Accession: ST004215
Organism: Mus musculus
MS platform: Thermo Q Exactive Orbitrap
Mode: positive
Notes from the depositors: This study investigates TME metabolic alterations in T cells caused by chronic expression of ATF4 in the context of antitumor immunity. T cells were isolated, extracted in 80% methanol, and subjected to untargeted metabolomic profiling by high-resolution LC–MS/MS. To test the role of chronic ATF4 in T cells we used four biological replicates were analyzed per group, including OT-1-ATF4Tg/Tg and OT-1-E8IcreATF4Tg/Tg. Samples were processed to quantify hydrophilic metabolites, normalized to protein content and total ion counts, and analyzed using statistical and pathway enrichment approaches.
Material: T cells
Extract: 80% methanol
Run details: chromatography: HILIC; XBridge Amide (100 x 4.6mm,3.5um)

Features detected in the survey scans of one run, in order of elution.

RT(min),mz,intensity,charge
8.96,431.3866,6.7e4,-
8.96,226.1909,5.4e4,-
8.96,158.0923,4.6e4,-
8.96,140.0816,3.2e4,-
8.96,301.2117,3.2e4,-
8.96,396.4134,2.9e4,-
8.99,174.1487,5.0e4,-
8.99,255.1700,3.6e4,-
8.99,201.1728,3.3e4,-
8.99,261.1442,3.2e4,-
8.99,216.1422,3.1e4,-
8.99,270.2537,3.1e4,-
8.99,208.1329,2.8e4,-
8.99,140.0701,2.8e4,-
8.99,103.0866,2.8e4,-
8.99,328.2225,2.4e4,-
9.02,132.1195,1.2e5,-
9.02,183.1491,3.2e4,-
9.02,160.1161,3.1e4,-
9.02,294.1542,3.1e4,-
9.02,211.1913,3.1e4,-
9.02,218.1210,3.0e4,-
9.05,132.0970,6.1e5,-
9.05,186.1486,5.2e5,1
9.05,194.1174,4.5e5,-
9.05,118.0820,1.4e5,-
9.05,299.1958,6.5e4,-
9.05,204.1340,5.6e4,-
9.05,138.9195,4.8e4,-
9.05,137.9435,3.9e4,-
9.05,285.1804,3.9e4,-
9.05,231.1238,3.3e4,-
9.05,156.0655,2.9e4,-
9.05,269.1069,2.7e4,-
9.05,118.1008,2.7e4,-
9.05,393.1726,2.4e4,-
9.08,114.8928,6.4e4,-
9.08,75.0998,3.1e4,-
9.08,170.8542,2.9e4,-
9.08,256.1748,2.7e4,-
9.10,83.0628,3.6e4,-
9.13,112.8957,2.2e5,-
9.13,269.1857,1.5e5,-
9.13,148.1159,9.0e4,-
9.13,206.9664,6.5e4,-
9.13,152.8882,4.7e4,-
9.13,161.9926,4.5e4,-
9.13,162.8992,4.1e4,-
9.13,220.9410,3.4e4,-
9.13,232.1903,3.1e4,-
9.13,272.1851,3.0e4,-
9.13,208.0134,3.0e4,-
9.13,168.1131,2.6e4,-
9.13,190.0860,2.4e4,-
9.13,244.1904,2.3e4,-
9.16,132.0968,6.2e5,-
9.16,202.9690,2.0e5,-
9.16,78.9557,1.9e5,-
9.16,186.9951,9.7e4,-
9.16,104.1026,6.6e4,-
9.16,98.9188,5.8e4,-
9.16,206.0479,5.2e4,-
9.16,216.1591,3.1e4,-
9.16,222.0046,3.0e4,-
9.16,154.8802,2.8e4,-
9.16,242.1857,2.4e4,-
9.16,175.1310,2.3e4,-
9.19,122.9456,1.1e5,-
9.19,107.0832,5.4e4,-
9.19,132.0623,4.1e4,-
9.19,134.0708,3.4e4,-
9.19,237.1229,2.9e4,-
9.19,172.8513,2.9e4,-
9.19,137.0459,2.8e4,-
9.22,160.9012,2.7e5,-
9.22,218.9429,2.2e5,-
9.22,146.0186,2.2e5,-
9.22,94.9296,1.9e5,-
9.22,96.9218,1.7e5,-
9.22,327.2635,1.1e5,-
9.22,122.9641,9.0e4,-
9.22,176.8750,8.9e4,-
9.22,80.9478,6.7e4,-
9.22,187.1439,5.7e4,-
9.22,414.2145,5.1e4,-
9.22,62.9819,4.2e4,-
9.22,181.1081,2.5e4,-
9.22,147.9979,2.4e4,-
9.24,271.2012,5.9e5,1
9.24,104.9923,5.3e5,-
9.24,144.9272,2.3e5,-
9.24,128.0682,2.3e5,1
9.24,257.1855,2.0e5,-
9.24,144.0422,9.1e4,-
9.24,223.1650,8.0e4,-
9.24,234.9169,7.0e4,-
9.24,481.3373,5.2e4,-
9.24,191.1025,5.1e4,-
9.24,180.9872,5.0e4,-
9.24,237.1806,4.2e4,-
9.24,96.9277,4.1e4,-
9.24,192.0394,4.1e4,-
9.24,197.0919,3.8e4,-
9.24,136.9139,3.0e4,-
9.24,89.0835,2.9e4,-
9.27,89.0709,2.9e5,-
9.27,146.1288,3.1e4,-
9.27,218.1384,2.7e4,-
9.30,133.1070,1.8e5,-
9.30,148.1158,7.6e4,-
9.33,104.1034,1.1e5,-
9.33,106.9715,4.0e4,-
9.36,203.1024,3.8e4,-
9.38,479.3585,5.9e4,-
9.38,106.1112,4.2e4,-
9.38,213.1595,4.0e4,-
9.38,158.0923,3.3e4,-
9.38,156.0807,3.3e4,-
9.38,193.0969,2.6e4,-
9.38,165.1384,2.5e4,-
9.41,105.1040,6.1e4,-
9.41,154.1224,2.6e4,-
9.44,104.1039,1.3e5,-
9.44,128.9537,8.5e4,-
9.44,104.0949,3.4e4,-
9.44,104.0528,2.7e4,-
9.44,188.0916,2.7e4,-
9.44,148.1138,2.3e4,-
9.47,104.1106,1.3e5,-
9.47,132.1128,9.4e4,-
9.47,310.1124,5.1e4,-
9.47,121.9743,3.2e4,-
9.47,99.0916,2.9e4,-
9.47,154.0608,2.6e4,-
9.50,130.1057,4.0e4,-
9.50,247.2165,3.7e4,-
9.52,139.0974,1.1e5,-
9.52,112.0757,2.8e4,-
9.52,152.0815,2.4e4,-
9.55,214.1911,2.9e5,1
9.55,132.0852,1.5e5,-
9.55,118.0823,1.5e5,-
9.55,259.2376,1.3e5,-
9.55,124.0758,2.6e4,-
9.58,132.1180,1.6e5,-
9.58,241.1542,6.6e4,-
9.58,218.1495,2.9e4,-
9.58,168.0930,2.7e4,-
9.58,103.0865,2.4e4,-
9.61,146.1707,3.5e4,-
9.64,247.1396,1.5e5,-
9.64,434.3117,1.2e5,-
9.64,170.0922,8.0e4,-
9.64,227.9230,4.7e4,-
9.64,287.1959,4.5e4,-
9.64,394.2881,4.4e4,-
9.64,243.8971,4.1e4,-
9.64,258.1809,3.0e4,-
9.66,350.1008,1.1e5,-
9.66,299.2324,1.0e5,-
9.66,132.1209,1.0e5,-
9.66,169.9646,8.2e4,-
9.66,273.1804,3.7e4,-
9.66,192.1016,3.2e4,-
9.66,134.0187,3.1e4,-
9.66,301.2117,2.9e4,-
9.66,130.1227,2.8e4,-
9.69,132.0971,6.1e5,-
9.69,153.9905,9.9e4,-
9.69,149.0709,4.6e4,-
9.69,83.0577,4.3e4,-
9.69,218.1747,3.9e4,-
9.69,278.9839,3.7e4,-
9.69,263.0102,3.5e4,-
9.69,185.9385,3.5e4,-
9.69,218.1385,3.3e4,-
9.69,135.1091,2.3e4,-
9.72,127.1232,8.6e4,-
9.72,92.0164,6.9e4,-
9.72,166.0799,4.6e4,-
9.72,208.1329,3.7e4,-
9.72,308.2173,3.0e4,-
9.72,175.1187,2.8e4,-
9.72,204.1421,2.6e4,-
9.75,132.1188,1.6e5,-
9.75,132.0824,1.4e5,-
9.75,132.0609,7.4e4,-
9.75,286.2203,3.1e4,-
9.75,234.1332,2.8e4,-
9.75,175.1310,2.7e4,-
9.77,349.1170,6.7e4,-
9.77,316.1682,6.3e4,-
9.77,177.1344,5.1e4,-
9.77,90.0521,3.8e4,-
9.77,245.1493,2.7e4,-
9.77,132.1375,2.7e4,-
9.80,134.1173,2.5e5,-
9.80,204.1227,1.7e5,-
9.80,282.1192,1.4e5,-
9.80,273.2168,1.2e5,-
9.80,133.0734,1.0e5,-
9.80,187.1075,9.3e4,-
9.80,191.1249,4.0e4,-
9.80,263.0870,3.2e4,-
9.83,170.0323,1.7e5,-
9.83,131.0815,1.6e5,-
9.83,313.2480,1.3e5,-
9.83,154.0584,9.2e4,-
9.83,258.1888,7.2e4,-
9.83,116.1069,4.9e4,-
9.83,190.1296,3.3e4,-
9.83,380.1473,3.1e4,-
9.83,181.1080,2.6e4,-
9.83,111.0916,2.6e4,-
9.86,233.0769,5.4e4,-
9.86,204.2261,3.2e4,-
9.86,105.0699,3.1e4,-
9.86,216.1222,2.7e4,-
9.89,156.1016,8.1e4,-
9.89,170.1174,6.2e4,-
9.89,786.1604,3.8e4,-
9.91,257.1856,6.0e5,-
9.91,132.1260,8.6e4,-
9.91,449.3895,5.8e4,2
9.91,442.3817,5.6e4,-
9.91,666.1295,5.5e4,-
9.91,213.2071,3.9e4,-
9.91,266.2083,3.7e4,-
9.91,189.1020,3.5e4,-
9.91,217.1043,3.5e4,-
9.91,180.1016,3.1e4,-
9.94,158.9219,4.5e4,-
9.97,132.0848,1.3e5,-
9.97,162.1067,5.3e4,-
9.97,394.2884,4.0e4,-
9.97,380.1109,3.4e4,-
10.00,259.2013,1.1e5,-
10.00,244.0937,4.2e4,-
10.00,180.0031,3.4e4,-
10.00,126.0913,3.4e4,-
10.00,178.0859,3.3e4,-
10.00,186.0872,2.8e4,-
10.03,162.1052,6.6e4,-
10.03,134.1283,6.0e4,-
10.03,451.3270,6.0e4,-
10.03,200.1391,5.3e4,-
10.03,220.1176,4.8e4,-
10.03,251.1860,4.1e4,-
10.03,200.1279,3.9e4,-
10.03,230.1858,3.3e4,-
10.03,177.1020,3.2e4,-
10.03,102.0662,3.0e4,-
10.03,180.9873,2.7e4,-
10.03,198.1487,2.7e4,-
10.03,140.1067,2.5e4,-
10.03,174.8959,2.5e4,-
10.05,132.0965,4.8e5,-
10.05,176.1391,8.4e4,-
10.05,132.1150,6.8e4,-
10.05,251.0692,4.7e4,-
10.05,160.1330,3.7e4,-
10.05,246.2171,3.1e4,-
10.08,114.0315,1.3e5,-
10.08,176.0916,1.2e5,-
10.08,388.9253,7.0e4,-
10.08,76.0779,4.2e4,-
10.08,404.8987,3.9e4,-
10.08,142.1223,2.9e4,-
10.08,155.1541,2.3e4,-
10.11,118.0612,1.7e5,-
10.11,118.0821,1.4e5,-
10.11,98.0576,9.6e4,-
10.11,121.0839,8.7e4,-
10.11,372.9513,6.1e4,-
10.11,161.1283,5.9e4,-
10.11,216.9482,5.6e4,-
10.11,366.9427,5.2e4,-
10.11,206.1019,4.8e4,-
10.11,232.9222,4.8e4,-
10.11,290.8806,3.8e4,-
10.11,85.0841,3.5e4,-
10.11,218.1208,2.5e4,-
10.14,163.1327,9.9e4,-
10.14,155.0814,7.8e4,-
10.14,132.1237,4.4e4,-
10.14,196.9646,2.3e4,-
10.16,193.1544,8.4e4,-
10.16,255.0642,6.0e4,-
10.16,297.2166,4.5e4,-
10.16,202.1072,4.0e4,-
10.16,214.1182,3.9e4,-
10.16,334.9952,3.5e4,-
10.16,153.0658,3.1e4,-
10.16,105.0699,2.7e4,-
10.19,89.1073,5.0e5,-
10.19,194.9664,3.8e5,-
10.19,133.0991,2.6e5,-
10.19,178.9925,2.4e5,-
10.19,210.9403,1.5e5,-
10.19,350.9694,8.5e4,-
10.19,135.1012,3.8e4,-
10.19,252.9248,3.6e4,-
10.19,125.0425,3.1e4,-
10.19,152.0816,3.0e4,-
10.19,144.9818,2.8e4,-
10.22,245.1856,9.7e4,-
10.22,217.1291,9.4e4,-
10.22,326.1075,5.9e4,-
10.22,166.0928,5.0e4,-
10.22,190.0972,4.3e4,-
10.22,215.1023,4.0e4,-
10.22,290.2070,3.0e4,-
10.25,173.0920,9.5e4,-
10.25,252.1437,6.9e4,-
10.25,120.1017,6.7e4,-
10.25,175.1188,6.1e4,-
10.25,287.1960,6.0e4,-
10.25,84.0443,5.1e4,-
10.25,273.1805,4.9e4,-
10.25,204.1592,4.4e4,-
10.25,405.9836,4.4e4,-
10.25,374.0358,4.1e4,-
10.25,201.1596,3.4e4,-
10.25,183.1491,3.0e4,-
10.25,111.0916,2.9e4,-
10.28,156.0766,4.9e5,1
10.28,213.1231,3.1e5,-
10.28,384.0018,6.0e4,-
10.28,243.1699,5.1e4,-
10.28,188.2006,4.9e4,-
10.28,90.0575,4.5e4,-
10.28,298.0965,4.0e4,-
10.28,91.0519,3.8e4,-
10.28,338.1610,2.8e4,-
10.30,164.1280,2.3e5,-
10.30,301.2118,7.4e4,-
10.30,220.1078,3.1e4,-
10.30,216.1590,2.7e4,-
10.30,237.1232,2.4e4,-
10.33,615.1730,1.7e5,1
10.33,132.0845,1.7e5,-
10.33,352.0541,1.7e5,-
10.33,117.0658,1.2e5,-
10.33,96.0443,6.4e4,-
10.33,72.0444,5.5e4,-
10.33,118.0716,4.0e4,-
10.33,132.1311,3.6e4,-
10.33,188.0916,3.2e4,-
10.33,75.0998,3.1e4,-
10.36,132.0969,5.9e5,-
10.36,637.1556,9.4e4,-
10.36,308.1050,6.2e4,-
10.36,675.1094,5.8e4,-
10.36,289.1864,5.0e4,-
10.36,236.1390,4.3e4,-
10.36,160.1077,3.9e4,-
10.36,99.0917,3.7e4,-
10.36,228.1704,3.1e4,-
10.36,231.1335,2.9e4,-
10.36,190.0860,2.8e4,-
10.36,222.1233,2.6e4,-
10.39,368.0281,1.6e5,-
10.39,299.2325,1.4e5,-
10.39,653.1293,6.2e4,-
10.39,90.0578,5.9e4,-
10.39,126.0741,5.6e4,-
10.39,245.1129,4.7e4,-
10.39,214.1265,4.3e4,-
10.39,342.1804,4.1e4,-
10.39,140.0815,3.8e4,-
10.39,189.1021,3.6e4,-
10.39,103.0865,3.5e4,-
10.39,179.0483,3.5e4,-
10.39,135.0845,3.5e4,-
10.39,140.1067,3.3e4,-
10.39,123.0999,2.8e4,-
10.39,184.1331,2.7e4,-
10.39,168.0911,2.4e4,-
10.39,77.0213,2.4e4,-
10.41,198.2089,6.8e5,2
10.41,133.0992,2.7e5,-
10.41,236.1489,2.2e5,-
10.41,148.0541,1.9e5,-
10.41,148.0554,1.6e5,-
10.41,118.0822,1.5e5,-
10.41,192.0241,1.4e5,-
10.41,84.0444,1.3e5,-
10.41,150.1122,9.9e4,-
10.41,203.1137,8.9e4,-
10.41,228.1340,8.0e4,-
10.41,308.0720,7.2e4,-
10.41,148.0682,6.8e4,-
10.41,109.0760,6.7e4,-
10.41,231.0973,6.7e4,-
10.41,184.1078,6.7e4,-
10.41,123.0844,6.2e4,-
10.41,152.0473,5.3e4,-
10.41,203.1025,5.1e4,-
10.41,148.0700,4.6e4,-
10.41,659.1365,4.5e4,-
